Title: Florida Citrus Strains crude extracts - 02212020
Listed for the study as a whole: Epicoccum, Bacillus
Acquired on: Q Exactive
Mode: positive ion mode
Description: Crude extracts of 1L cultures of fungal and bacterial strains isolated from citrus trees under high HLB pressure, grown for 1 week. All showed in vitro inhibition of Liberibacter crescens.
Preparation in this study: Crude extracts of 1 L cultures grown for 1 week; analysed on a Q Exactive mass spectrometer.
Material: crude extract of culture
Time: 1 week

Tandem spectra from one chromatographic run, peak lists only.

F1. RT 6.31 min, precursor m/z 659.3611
# s (over 20%)
177.0890 207.0997 283.1523
# m (5 to 20%)
163.0733 253.1416 301.1629 269.1366 239.1259 223.1309
# w (up to 5%)
237.1103

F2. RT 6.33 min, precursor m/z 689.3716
# s (over 20%)
177.0889 207.0995 283.1520
# m (5 to 20%)
163.0732 253.1414 239.1257 301.1626 269.1364 367.1536
# w (up to 5%)
377.2153

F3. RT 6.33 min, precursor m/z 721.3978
# s (over 20%)
177.0889 207.0995 283.1521 163.0732
# m (5 to 20%)
253.1415 239.1257 269.1364 301.1626 377.2154
# w (up to 5%)
329.1941

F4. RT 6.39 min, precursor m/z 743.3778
# s (over 20%)
681.3430 337.1605 367.1716 399.1984
# m (5 to 20%)
177.0892 713.3701 207.0997 369.1872 413.2148 291.1193

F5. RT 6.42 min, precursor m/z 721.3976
# s (over 20%)
177.0890 207.0997 283.1523
# m (5 to 20%)
253.1416 163.0733 301.1629 237.1103 269.1366 223.1309 329.1942

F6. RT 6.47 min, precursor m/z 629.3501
# s (over 20%)
177.0889 207.0995 283.1521
# w (up to 5%)
253.1414 301.1626

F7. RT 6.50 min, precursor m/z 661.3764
# s (over 20%)
177.0890 207.0997 283.1523
# m (5 to 20%)
253.1415 301.1628
# w (up to 5%)
315.1785 163.0733 239.1258

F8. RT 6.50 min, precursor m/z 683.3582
# s (over 20%)
337.1606 369.1870
# m (5 to 20%)
683.3583

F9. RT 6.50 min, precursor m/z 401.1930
# s (over 20%)
177.0891 163.0733 239.1260 207.0998 209.1154
# m (5 to 20%)
373.1315 193.0840
# w (up to 5%)
123.0811 109.1021 97.0655

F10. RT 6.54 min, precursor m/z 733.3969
# s (over 20%)
177.0890 207.0997 283.1522
# m (5 to 20%)
253.1415 223.1309 329.1942 301.1628 193.1205
# w (up to 5%)
237.1100 377.2159

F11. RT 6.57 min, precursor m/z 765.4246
# s (over 20%)
177.0890 207.0997 283.1523
# m (5 to 20%)
253.1416 329.1942 223.1310 301.1627 475.2285
# w (up to 5%)
359.2047 237.1099

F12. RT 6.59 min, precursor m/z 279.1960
# s (over 20%)
279.1940 123.0811
# m (5 to 20%)
261.1859 109.1020 141.0916 95.0864 121.1019 135.1175 107.0863 163.1124
